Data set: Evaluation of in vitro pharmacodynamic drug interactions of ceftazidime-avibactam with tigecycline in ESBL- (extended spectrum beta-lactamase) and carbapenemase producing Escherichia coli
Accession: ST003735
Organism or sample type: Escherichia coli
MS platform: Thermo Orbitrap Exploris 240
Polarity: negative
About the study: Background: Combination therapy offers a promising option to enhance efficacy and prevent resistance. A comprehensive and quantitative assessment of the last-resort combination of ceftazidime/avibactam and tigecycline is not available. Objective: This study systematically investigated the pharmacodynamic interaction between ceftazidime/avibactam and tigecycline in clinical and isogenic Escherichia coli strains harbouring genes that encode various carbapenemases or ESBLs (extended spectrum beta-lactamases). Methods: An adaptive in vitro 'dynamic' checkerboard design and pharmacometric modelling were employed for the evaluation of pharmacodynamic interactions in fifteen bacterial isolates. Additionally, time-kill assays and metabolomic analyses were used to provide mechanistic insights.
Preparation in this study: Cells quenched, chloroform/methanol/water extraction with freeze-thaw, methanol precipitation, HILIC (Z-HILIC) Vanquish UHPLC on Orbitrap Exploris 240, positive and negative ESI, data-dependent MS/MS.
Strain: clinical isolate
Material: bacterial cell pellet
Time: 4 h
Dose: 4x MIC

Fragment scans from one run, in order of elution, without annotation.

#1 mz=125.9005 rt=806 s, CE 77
- VS [above 60% of base peak]: 125.9000
- W [below 5%]: 54.2868 / 66.9887 / 89.7840 / 103.2590

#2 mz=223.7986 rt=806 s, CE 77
- VS [above 60% of base peak]: 123.9023 / 125.9000
- S [25-60%]: 223.7989
- M [5-25%]: 63.0223 / 100.9277 / 116.9929

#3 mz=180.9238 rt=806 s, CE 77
- VS [above 60% of base peak]: 83.0253
- M [5-25%]: 41.0147 / 47.0591 / 112.9220 / 166.9443 / 180.9242

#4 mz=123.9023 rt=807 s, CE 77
- VS [above 60% of base peak]: 123.9024
- W [below 5%]: 48.3857 / 57.7203

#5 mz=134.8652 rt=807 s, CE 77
- VS [above 60% of base peak]: 134.8659
- M [5-25%]: 99.9261
- W [below 5%]: 49.9713

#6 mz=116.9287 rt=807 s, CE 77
- VS [above 60% of base peak]: 116.9288
- S [25-60%]: 99.9260
- M [5-25%]: 73.0295
- W [below 5%]: 111.9513

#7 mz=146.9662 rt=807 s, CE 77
- VS [above 60% of base peak]: 61.9885
- M [5-25%]: 116.9581
- W [below 5%]: 77.5648 / 92.4629 / 96.6866

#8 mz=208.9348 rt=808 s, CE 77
- VS [above 60% of base peak]: 49.0154 / 88.2572 / 93.8245 / 139.4412 / 148.0761 / 203.5915

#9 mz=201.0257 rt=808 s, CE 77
- VS [above 60% of base peak]: 59.0140
- M [5-25%]: 94.4984 / 157.0378 / 201.0271
- W [below 5%]: 62.0992 / 76.2550 / 93.5665

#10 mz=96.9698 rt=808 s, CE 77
- VS [above 60% of base peak]: 78.9592 / 79.9576
- M [5-25%]: 76.9700
- W [below 5%]: 92.0192

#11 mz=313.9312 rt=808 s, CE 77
- VS [above 60% of base peak]: 61.9886
- M [5-25%]: 60.1910

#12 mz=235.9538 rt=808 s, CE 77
- VS [above 60% of base peak]: 59.0140
- S [25-60%]: 74.4571 / 185.3913

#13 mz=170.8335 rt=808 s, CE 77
- VS [above 60% of base peak]: 170.8337
- S [25-60%]: 61.7800 / 69.2420 / 94.8906
- M [5-25%]: 67.6812 / 100.0924

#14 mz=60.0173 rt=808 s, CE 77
- VS [above 60% of base peak]: 60.0173

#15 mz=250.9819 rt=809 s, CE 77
- VS [above 60% of base peak]: 50.8704 / 146.9599 / 164.0020 / 198.8812

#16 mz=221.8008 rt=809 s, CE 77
- VS [above 60% of base peak]: 123.9021
- M [5-25%]: 55.8198 / 61.1069 / 68.6783 / 92.8815 / 104.6094 / 119.7426 / 123.1925 / 147.7574 / 221.8038

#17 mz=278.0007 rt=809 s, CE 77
- VS [above 60% of base peak]: 56.0864 / 60.9591 / 71.1882 / 97.4586 / 104.1327

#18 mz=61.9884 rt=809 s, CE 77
- VS [above 60% of base peak]: 61.9885
- M [5-25%]: 45.9935

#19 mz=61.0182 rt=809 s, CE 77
- VS [above 60% of base peak]: 61.0182
- W [below 5%]: 56.9198

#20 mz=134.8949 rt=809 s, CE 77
- VS [above 60% of base peak]: 134.8949
- M [5-25%]: 99.9260

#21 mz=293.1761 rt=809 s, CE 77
- VS [above 60% of base peak]: 221.1550
- S [25-60%]: 220.1470 / 236.1062
- M [5-25%]: 274.8825 / 293.1791

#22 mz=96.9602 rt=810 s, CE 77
- VS [above 60% of base peak]: 96.9603
- S [25-60%]: 79.9576
- M [5-25%]: 78.9593
- W [below 5%]: 76.9703

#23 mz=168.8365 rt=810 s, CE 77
- VS [above 60% of base peak]: 168.8360
- M [5-25%]: 48.2166 / 61.3546 / 77.3897 / 79.8115 / 112.5981 / 135.0281 / 140.5013

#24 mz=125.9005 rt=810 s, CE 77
- VS [above 60% of base peak]: 125.9001
- W [below 5%]: 68.4418 / 120.2968

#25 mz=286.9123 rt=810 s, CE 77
- VS [above 60% of base peak]: 232.9249
- M [5-25%]: 93.1033 / 138.8369 / 214.9151 / 267.0414 / 274.1377

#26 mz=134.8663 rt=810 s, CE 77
- VS [above 60% of base peak]: 134.8659
- M [5-25%]: 99.9260

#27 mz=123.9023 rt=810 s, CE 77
- VS [above 60% of base peak]: 123.9024
- W [below 5%]: 71.5647 / 72.4785 / 74.8370 / 94.0302

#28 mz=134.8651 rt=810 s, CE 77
- VS [above 60% of base peak]: 134.8658
- S [25-60%]: 99.9260
- W [below 5%]: 61.9139

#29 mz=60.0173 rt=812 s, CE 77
- VS [above 60% of base peak]: 60.0173

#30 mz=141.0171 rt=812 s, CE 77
- VS [above 60% of base peak]: 59.0139

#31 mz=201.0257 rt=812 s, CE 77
- VS [above 60% of base peak]: 59.0139
- M [5-25%]: 157.0361 / 201.0262
- W [below 5%]: 48.6361 / 68.6492 / 71.2154 / 79.6764

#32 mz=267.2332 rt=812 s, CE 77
- VS [above 60% of base peak]: 267.2330
- M [5-25%]: 82.3098

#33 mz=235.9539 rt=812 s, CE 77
- VS [above 60% of base peak]: 59.0141
- S [25-60%]: 76.5251 / 84.0313 / 126.6724
- M [5-25%]: 53.6581 / 64.0137 / 77.3299

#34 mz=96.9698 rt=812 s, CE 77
- VS [above 60% of base peak]: 79.9574
- S [25-60%]: 78.9592

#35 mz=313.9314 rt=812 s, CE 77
- VS [above 60% of base peak]: 61.9885
- M [5-25%]: 63.0575 / 90.5550 / 142.7813 / 160.3946 / 171.3401

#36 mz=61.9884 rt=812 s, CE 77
- VS [above 60% of base peak]: 61.9885
- M [5-25%]: 45.9935

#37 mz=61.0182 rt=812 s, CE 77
- VS [above 60% of base peak]: 61.0182
- W [below 5%]: 41.9976

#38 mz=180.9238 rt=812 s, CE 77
- VS [above 60% of base peak]: 83.0254
- M [5-25%]: 41.0148 / 64.5651 / 69.7750 / 89.7782 / 107.3288

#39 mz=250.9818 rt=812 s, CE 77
- VS [above 60% of base peak]: 111.8329 / 118.4879 / 129.5408

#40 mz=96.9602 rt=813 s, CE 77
- VS [above 60% of base peak]: 96.9603
- M [5-25%]: 78.9592 / 79.9575
- W [below 5%]: 49.9434 / 78.9650

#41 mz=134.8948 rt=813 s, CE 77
- VS [above 60% of base peak]: 134.8949
- M [5-25%]: 99.9260
- W [below 5%]: 74.9976

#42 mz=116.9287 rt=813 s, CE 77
- VS [above 60% of base peak]: 116.9288
- S [25-60%]: 99.9260
- M [5-25%]: 73.0297

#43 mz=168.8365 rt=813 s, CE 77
- VS [above 60% of base peak]: 168.8370
- S [25-60%]: 40.6558 / 41.9396 / 50.9829 / 51.6297 / 57.6608 / 78.6607 / 85.5464 / 94.8133
- M [5-25%]: 42.7436

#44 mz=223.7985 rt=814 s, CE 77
- VS [above 60% of base peak]: 123.9022 / 125.9006
- S [25-60%]: 223.7980
- M [5-25%]: 132.1585

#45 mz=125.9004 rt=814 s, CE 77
- VS [above 60% of base peak]: 125.9000
- W [below 5%]: 49.4529 / 51.6002 / 56.8724 / 60.0994 / 117.5680

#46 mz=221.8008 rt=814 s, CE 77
- VS [above 60% of base peak]: 123.9023
- M [5-25%]: 58.9965 / 66.2881 / 221.8018

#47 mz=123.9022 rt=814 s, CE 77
- VS [above 60% of base peak]: 123.9023
- W [below 5%]: 55.7824 / 60.4274 / 94.0304

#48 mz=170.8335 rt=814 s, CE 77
- VS [above 60% of base peak]: 170.8337
- S [25-60%]: 108.6832

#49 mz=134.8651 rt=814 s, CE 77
- VS [above 60% of base peak]: 134.8658
- M [5-25%]: 99.9260
- W [below 5%]: 91.8880 / 99.9935

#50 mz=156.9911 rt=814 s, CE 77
- VS [above 60% of base peak]: 59.0139
- M [5-25%]: 40.4973 / 46.2749 / 47.0955 / 48.7820 / 114.2377 / 123.6395 / 133.1861 / 147.2748

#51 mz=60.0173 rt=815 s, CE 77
- VS [above 60% of base peak]: 60.0173

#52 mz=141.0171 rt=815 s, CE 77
- VS [above 60% of base peak]: 59.0140

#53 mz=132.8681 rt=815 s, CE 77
- VS [above 60% of base peak]: 132.8681
- M [5-25%]: 71.0140 / 115.0039
- W [below 5%]: 72.9931 / 89.0248

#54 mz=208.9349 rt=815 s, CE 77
- VS [above 60% of base peak]: 47.8761 / 49.8761 / 64.7471 / 83.5598 / 169.4554 / 175.1671

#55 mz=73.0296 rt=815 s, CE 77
- VS [above 60% of base peak]: 73.0296
- M [5-25%]: 43.5909

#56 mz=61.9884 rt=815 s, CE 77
- VS [above 60% of base peak]: 61.9885
- M [5-25%]: 45.9936

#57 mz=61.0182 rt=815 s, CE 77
- VS [above 60% of base peak]: 61.0182

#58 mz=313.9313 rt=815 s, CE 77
- VS [above 60% of base peak]: 61.9885
- M [5-25%]: 63.1176 / 86.2620 / 150.7440 / 251.2718 / 291.2896

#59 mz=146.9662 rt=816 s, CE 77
- VS [above 60% of base peak]: 61.9885
- W [below 5%]: 45.9937 / 56.6628 / 124.2962

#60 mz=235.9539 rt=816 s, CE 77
- VS [above 60% of base peak]: 59.0139
- S [25-60%]: 56.4952 / 86.7974 / 95.4116 / 224.6293
